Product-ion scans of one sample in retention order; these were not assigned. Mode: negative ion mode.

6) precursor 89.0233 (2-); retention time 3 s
m/e INTENSITY
58.9338 7
59.0123 7
71.0125 26
79.0632 5
86.3054 6
86.3602 5
87.0073 27
89.0234 1000
96.2205 6
107.8722 5

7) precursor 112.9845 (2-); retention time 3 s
m/e INTENSITY
68.9947 1000
112.9847 89

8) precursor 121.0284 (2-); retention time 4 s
m/e INTENSITY
54.1214 16
70.6890 14
78.7785 14
78.7830 13
78.7876 14
86.1125 14
86.1344 14
92.0255 17
93.0338 21
94.3980 12
96.2160 14
104.0770 12
108.0208 16
121.0286 1000

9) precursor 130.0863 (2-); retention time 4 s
m/e INTENSITY
58.9304 9
70.2143 8
70.2910 8
70.6907 10
75.8537 9
79.1950 10
82.9619 9
86.7594 10
87.2683 9
107.8740 11
121.7732 9
130.0865 1000
133.6468 12

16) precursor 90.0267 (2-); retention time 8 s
m/e INTENSITY
56.9713 70
57.0202 70
64.4130 85
72.6296 83
72.7805 65
76.2586 79
77.9392 112
90.0268 1000
96.2213 95

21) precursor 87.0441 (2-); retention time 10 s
m/e INTENSITY
50.6624 13
54.1282 15
65.6679 14
71.3356 13
75.2106 15
78.4509 15
78.5592 15
78.7235 14
78.7354 14
82.1570 14
87.0442 1000
89.8885 15
94.2174 16
94.3108 14

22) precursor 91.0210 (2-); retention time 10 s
m/e INTENSITY
59.0127 191
59.9662 106
74.9897 1000
75.9611 49
91.0211 190
93.0004 708

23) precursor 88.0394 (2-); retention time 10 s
m/e INTENSITY
58.9376 15
64.4175 13
70.6988 16
77.8003 13
78.4363 13
78.6429 12
82.3863 14
85.9742 15
86.0256 13
86.3657 23
88.0394 1000
93.1500 13
96.2281 19
107.8820 17

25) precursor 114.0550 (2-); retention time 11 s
m/e INTENSITY
66.0336 11
69.9976 10
72.5860 8
72.7770 8
79.2690 10
82.5871 9
82.7792 10
86.0237 9
95.0173 8
95.1743 8
100.5965 9
101.2159 10
114.0551 1000
133.4197 9

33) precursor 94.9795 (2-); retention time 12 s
m/e INTENSITY
76.9690 1000
94.9796 491

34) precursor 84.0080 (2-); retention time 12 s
m/e INTENSITY
69.6308 476
70.6921 508
72.5541 706
72.5593 631
72.6134 614
77.7320 469
77.9382 719
78.8899 614
78.9191 616
79.0508 470
86.2190 592
86.3589 1000
94.6204 498
96.2208 767

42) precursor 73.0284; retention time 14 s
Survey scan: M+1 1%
m/e INTENSITY
51.7759 10
54.1276 11
69.8988 10
70.6984 15
73.0285 1000

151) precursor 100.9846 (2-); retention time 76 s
m/e INTENSITY
56.9947 1000
60.9921 576
67.8563 55
72.3440 49
74.6494 47
77.9268 60
77.9314 76
85.3269 63
89.1766 52
95.5210 52
107.8751 54
114.2568 51
114.5355 45
117.1896 59

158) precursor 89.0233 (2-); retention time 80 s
m/e INTENSITY
53.6514 14
59.0125 19
71.8766 15
74.9653 15
74.9769 13
78.0584 14
78.0863 15
78.2636 16
78.2695 14
81.7834 14
89.0235 1000
93.8563 13
96.2221 13
98.4941 16

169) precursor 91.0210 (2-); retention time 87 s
m/e INTENSITY
59.0125 22
59.9662 111
74.9898 1000
75.9613 50
91.0211 170
93.0004 706

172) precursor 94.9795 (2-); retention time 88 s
m/e INTENSITY
76.9690 1000
94.9797 393

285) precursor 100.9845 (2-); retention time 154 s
m/e INTENSITY
56.9947 1000
60.9921 483
68.8136 47
68.9743 43
71.7129 47
74.5008 43
77.7941 48
77.9420 50
77.9899 52
78.0597 45
78.0644 50
86.3675 49
96.2282 46
107.8801 50

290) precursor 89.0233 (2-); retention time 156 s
m/e INTENSITY
71.0126 14
71.3835 14
71.3876 15
71.6637 16
74.4333 14
77.5939 14
77.7796 15
77.9483 15
84.7875 17
86.3651 16
89.0234 1000
97.8298 18
97.8371 15
98.3016 14

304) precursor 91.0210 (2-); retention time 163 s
m/e INTENSITY
59.0126 20
59.9662 120
74.9897 1000
75.9611 41
91.0211 175
93.0003 692

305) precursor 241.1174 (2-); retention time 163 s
m/e INTENSITY
77.8008 7
78.1646 7
79.9563 280
81.6111 8
121.0643 8
133.2675 7
149.0602 78
155.4463 9
175.0759 17
229.0178 51
241.1176 1000
253.2172 58
381.1770 7
402.2792 28

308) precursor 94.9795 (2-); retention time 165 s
m/e INTENSITY
76.9690 1000
94.9796 442

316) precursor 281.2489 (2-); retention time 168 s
m/e INTENSITY
96.9592 45
98.9546 6
121.7930 5
195.1749 18
237.1865 32
281.2490 1000

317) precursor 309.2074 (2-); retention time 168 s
m/e INTENSITY
79.9563 61
95.9510 26
96.9592 230
223.2069 565
265.2178 1000
309.2090 69

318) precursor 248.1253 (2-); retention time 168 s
m/e INTENSITY
79.9564 445
80.9637 10
96.2320 9
163.0759 80
248.1255 1000
253.2175 51
300.3757 26
416.2937 86

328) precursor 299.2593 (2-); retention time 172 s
m/e INTENSITY
96.9587 12
185.0064 32
299.2580 1000

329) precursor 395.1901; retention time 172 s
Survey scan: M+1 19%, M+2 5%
m/e INTENSITY
79.9563 30
96.9592 617
395.1906 1000

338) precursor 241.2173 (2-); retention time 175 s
m/e INTENSITY
59.0125 7
79.9563 319
93.0330 7
141.1271 6
149.0602 92
175.0764 17
229.0181 60
241.2175 1000
253.2180 71
255.0344 8

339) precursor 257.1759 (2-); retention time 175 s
m/e INTENSITY
79.9561 45
81.0335 231
83.0492 1000
127.0392 68
145.0500 47
257.1762 145

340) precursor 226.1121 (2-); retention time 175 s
m/e INTENSITY
79.9563 18
96.9591 275
226.1123 1000
311.1328 16
355.2650 44

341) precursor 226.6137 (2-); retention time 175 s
m/e INTENSITY
79.9562 17
96.9591 275
97.9581 8
98.9549 10
226.6139 1000
312.1349 8
356.2685 44

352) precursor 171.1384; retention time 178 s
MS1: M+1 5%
m/e INTENSITY
171.1386 1000

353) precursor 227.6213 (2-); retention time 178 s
m/e INTENSITY
79.9565 17
95.9506 9
96.9591 150
98.9551 44
98.9623 8
227.6217 1000
314.1516 16

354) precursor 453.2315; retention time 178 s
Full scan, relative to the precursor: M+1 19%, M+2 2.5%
m/e INTENSITY
79.9564 45
96.9591 710
453.2325 1000

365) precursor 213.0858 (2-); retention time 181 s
m/e INTENSITY
79.9563 1000
163.0759 224
183.1390 79
189.0925 22
213.0860 856
243.0336 22
269.0496 26
346.2155 305

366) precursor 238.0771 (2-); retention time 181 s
m/e INTENSITY
79.9562 29
96.9591 554
238.0777 1000
300.3709 11
379.1957 57

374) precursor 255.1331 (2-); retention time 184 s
m/e INTENSITY
74.0236 6
79.9564 21
95.9511 16
96.9591 233
193.1598 5
205.0885 18
225.1044 5
255.1337 1000
369.1754 7
413.3077 13

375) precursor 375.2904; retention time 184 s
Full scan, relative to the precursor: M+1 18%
m/e INTENSITY
96.9587 9
300.3721 6
375.2911 1000

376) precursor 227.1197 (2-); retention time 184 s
m/e INTENSITY
79.9563 14
95.9512 9
96.9591 177
98.9550 18
227.1199 1000
299.1324 5
313.1487 22
357.2776 9

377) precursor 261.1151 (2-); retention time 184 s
m/e INTENSITY
78.2459 5
79.9561 7
96.9591 258
99.0437 24
133.1929 6
149.0960 22
155.3501 6
217.1599 33
239.1185 15
261.1143 1000
421.2041 20
423.1844 14
425.2671 7

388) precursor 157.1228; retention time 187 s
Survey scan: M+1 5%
m/e INTENSITY
58.9372 6
77.9433 10
84.8944 8
84.9000 8
88.8909 7
93.0907 7
107.8773 6
134.0445 7
157.1229 1000

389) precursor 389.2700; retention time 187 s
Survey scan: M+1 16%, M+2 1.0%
m/e INTENSITY
389.2706 1000

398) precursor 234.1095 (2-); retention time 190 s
m/e INTENSITY
59.0128 23
79.9563 29
80.9071 5
96.9592 242
98.9554 21
107.8851 5
234.1096 1000
327.1281 12
369.2432 6
371.2555 17
409.2069 42

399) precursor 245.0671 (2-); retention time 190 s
m/e INTENSITY
79.9563 28
96.9592 1000
245.0672 163
393.1750 258

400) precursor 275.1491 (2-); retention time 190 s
m/e INTENSITY
79.9561 16
95.9515 23
96.9591 85
155.3630 6
275.1497 1000

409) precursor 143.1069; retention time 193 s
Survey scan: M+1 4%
m/e INTENSITY
58.9419 16
64.0544 9
77.9513 13
80.9216 11
88.0817 9
103.9801 9
107.8857 10
107.8930 12
120.0435 10
143.1071 1000

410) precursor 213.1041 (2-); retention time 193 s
m/e INTENSITY
79.9563 1000
93.0333 46
95.9513 231
96.9591 260
163.0759 204
183.1390 81
213.1047 286
219.0697 32

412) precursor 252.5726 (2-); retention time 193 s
m/e INTENSITY
79.9563 670
80.9642 51
106.9799 39
163.0759 15
243.0331 17
252.5729 1000
262.1124 246
425.1888 81

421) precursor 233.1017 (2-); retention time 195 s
m/e INTENSITY
79.9565 52
96.9591 1000
233.1008 867

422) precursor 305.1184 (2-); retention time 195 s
m/e INTENSITY
93.0336 844
96.9591 86
121.0285 36
136.0520 62
149.0596 21
199.0764 83
210.0681 40
211.0764 1000
261.1860 28
305.1192 567

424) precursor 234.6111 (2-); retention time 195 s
m/e INTENSITY
58.9376 5
59.0126 7
77.9459 5
78.0608 5
79.9564 40
85.4238 6
95.9506 6
96.9591 241
98.9547 20
133.2718 7
155.4495 7
234.6114 1000
328.1335 5
372.2619 24

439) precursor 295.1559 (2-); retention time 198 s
m/e INTENSITY
95.0367 69
120.0810 270
123.0677 75
124.0759 864
129.0549 196
147.0656 291
165.0552 119
209.1911 156
245.1663 106
251.2020 215
253.1715 135
257.1663 609
289.1565 435
295.1563 1000

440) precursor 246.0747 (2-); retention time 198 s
m/e INTENSITY
79.9563 41
96.9591 636
98.9550 31
165.9786 89
246.0753 1000
395.1898 89

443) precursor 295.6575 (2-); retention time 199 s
m/e INTENSITY
120.0810 203
124.0760 1000
125.0796 193
134.0965 76
257.1664 401
258.1697 290
289.1562 301
290.1595 204
291.1712 120
295.6576 962
342.1548 75
423.2489 83
467.2401 97
468.2501 76

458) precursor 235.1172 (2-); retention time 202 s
m/e INTENSITY
79.9563 19
95.9512 8
96.9591 186
98.9548 12
235.1173 1000
329.1436 13
373.2745 8

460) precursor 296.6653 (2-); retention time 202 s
m/e INTENSITY
120.0808 69
124.0759 408
125.0794 107
134.0969 59
257.1664 93
258.1694 92
259.1822 61
260.1856 55
290.1604 50
291.1718 103
292.1755 86
296.6656 1000
425.2657 103
469.2541 57

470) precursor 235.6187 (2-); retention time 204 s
m/e INTENSITY
79.9563 16
95.9512 9
96.9591 176
98.9549 15
235.6192 1000
330.1469 7
374.2778 8

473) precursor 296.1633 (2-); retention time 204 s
m/e INTENSITY
59.0128 38
95.0367 41
120.0810 87
124.0759 564
134.0966 86
257.1663 205
259.1818 117
287.1399 43
289.1561 97
291.1719 186
296.1637 1000
380.2718 40
424.2608 141
468.2515 72

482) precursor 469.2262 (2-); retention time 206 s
m/e INTENSITY
79.9564 57
96.9592 848
469.2273 1000

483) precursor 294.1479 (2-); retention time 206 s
m/e INTENSITY
94.0651 69
97.0159 60
120.0809 354
122.0601 77
123.0680 346
124.0759 1000
232.6134 166
243.1499 143
253.1705 210
255.1503 358
257.1662 135
287.1409 283
289.1562 152
294.1485 732

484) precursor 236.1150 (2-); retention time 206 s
m/e INTENSITY
79.9563 8
81.9521 10
96.9591 73
98.9546 96
98.9629 21
236.1181 1000
331.1408 9
373.2736 6

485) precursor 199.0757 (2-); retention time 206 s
m/e INTENSITY
79.9563 497
93.0336 717
123.0442 15
155.1073 16
163.0759 149
199.0757 1000
318.1840 163
319.1879 24

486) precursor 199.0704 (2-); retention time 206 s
m/e INTENSITY
79.9563 675
93.0336 1000
155.1069 22
163.0759 197

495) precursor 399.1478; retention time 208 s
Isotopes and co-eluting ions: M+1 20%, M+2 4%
m/e INTENSITY
79.9563 432
80.9643 27
150.0677 21
163.0759 58
243.0336 28
319.1913 17
399.1489 1000

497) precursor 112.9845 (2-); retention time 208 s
m/e INTENSITY
68.9947 1000
112.9846 57

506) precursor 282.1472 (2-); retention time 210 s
m/e INTENSITY
59.0128 159
68.9972 85
73.0285 40
87.0078 49
230.1420 213
243.1319 26
252.1371 1000
252.6387 53
261.1426 119
373.2760 29
391.2864 198
461.2920 24

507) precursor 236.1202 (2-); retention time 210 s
m/e INTENSITY
79.9563 7
81.9521 10
96.9591 88
98.9550 102
98.9629 19
236.1182 1000
331.1428 9

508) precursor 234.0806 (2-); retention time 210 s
m/e INTENSITY
79.9563 117
96.9591 1000
234.0823 224

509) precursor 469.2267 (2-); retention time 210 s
m/e INTENSITY
79.9563 47
96.9592 845
469.2276 1000

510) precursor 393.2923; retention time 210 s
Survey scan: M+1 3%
m/e INTENSITY
79.9563 11
393.2932 1000

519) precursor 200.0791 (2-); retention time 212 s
m/e INTENSITY
79.9564 96
81.9521 153
93.0336 383
94.0369 320
116.0710 68
123.0440 19
128.1071 58
154.0863 35
156.1022 215
163.0756 62
200.0790 1000
300.3266 16
318.1841 50
320.1888 26

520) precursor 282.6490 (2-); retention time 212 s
m/e INTENSITY
59.0128 133
68.9971 70
73.0281 35
87.0077 39
96.9590 26
230.6436 223
252.1369 81
252.6387 1000
261.6436 111
374.2795 26
391.2859 41
392.2901 171

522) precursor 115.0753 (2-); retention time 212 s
m/e INTENSITY
68.9947 132
115.0756 1000
133.2150 6

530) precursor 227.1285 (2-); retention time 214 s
m/e INTENSITY
59.0128 107
68.9947 78
93.0333 16
96.9590 17
97.9998 47
112.9846 137
165.1280 9
183.1387 383
209.1181 59
227.1288 1000

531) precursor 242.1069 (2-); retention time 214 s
m/e INTENSITY
79.9563 73
80.9639 7
95.9511 7
96.9591 184
124.0065 45
242.1075 1000

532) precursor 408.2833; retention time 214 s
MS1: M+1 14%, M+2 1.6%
m/e INTENSITY
408.2846 1000

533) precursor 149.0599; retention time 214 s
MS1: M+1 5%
m/e INTENSITY
105.0700 103
149.0602 1000

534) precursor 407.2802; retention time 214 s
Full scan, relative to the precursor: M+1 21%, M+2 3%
m/e INTENSITY
69.0336 7
407.2812 1000

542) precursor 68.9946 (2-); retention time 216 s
m/e INTENSITY
68.9947 1000

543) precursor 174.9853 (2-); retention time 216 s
m/e INTENSITY
68.9947 644
112.9847 1000

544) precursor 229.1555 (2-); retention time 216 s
m/e INTENSITY
116.0707 77
130.0864 59
185.1658 161
229.1561 1000

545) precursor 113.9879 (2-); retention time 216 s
m/e INTENSITY
68.9947 1000
69.9980 898
113.9881 108

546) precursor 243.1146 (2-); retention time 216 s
m/e INTENSITY
79.9563 21
95.9514 6
96.9591 198
130.0865 12
199.1820 10
225.1141 5
243.1150 1000
345.1384 11
389.2690 9
427.2141 6

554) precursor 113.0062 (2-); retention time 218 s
m/e INTENSITY
68.9947 1000

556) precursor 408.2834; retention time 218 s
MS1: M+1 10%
m/e INTENSITY
300.3695 5
408.2846 1000

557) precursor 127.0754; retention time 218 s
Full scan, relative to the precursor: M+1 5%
m/e INTENSITY
127.0757 1000

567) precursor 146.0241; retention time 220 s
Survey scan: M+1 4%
m/e INTENSITY
58.9340 5
146.0241 1000

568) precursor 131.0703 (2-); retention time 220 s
m/e INTENSITY
68.9943 25
69.0335 58
85.0649 869
113.0591 27
131.0706 1000

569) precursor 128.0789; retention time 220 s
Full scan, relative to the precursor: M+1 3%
m/e INTENSITY
128.0790 1000

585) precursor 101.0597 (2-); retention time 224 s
m/e INTENSITY
54.1255 13
56.9947 81
60.9917 59
61.5293 11
66.1799 11
66.3490 10
68.9969 12
70.6957 11
74.6280 14
77.8263 10
93.8045 12
97.8152 13
101.0599 1000
107.8787 12

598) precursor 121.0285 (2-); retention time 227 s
m/e INTENSITY
91.0181 12
92.0261 22
93.0336 24
95.0126 6
108.0208 22
121.0286 1000

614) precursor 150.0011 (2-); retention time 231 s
m/e INTENSITY
108.0444 17
122.0055 7
150.0013 1000

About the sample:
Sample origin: Homo sapiens
Instrument: Thermo Q Exactive HF hybrid Orbitrap
Time: infancy
Clinical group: not peanut allergic (tolerant)
Material: feces
Run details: allergic infant: Tolerant infant; chromatography: HILIC; SeQuant ZIC-pHILIC (150 x 2.1 mm,5um)
Dataset: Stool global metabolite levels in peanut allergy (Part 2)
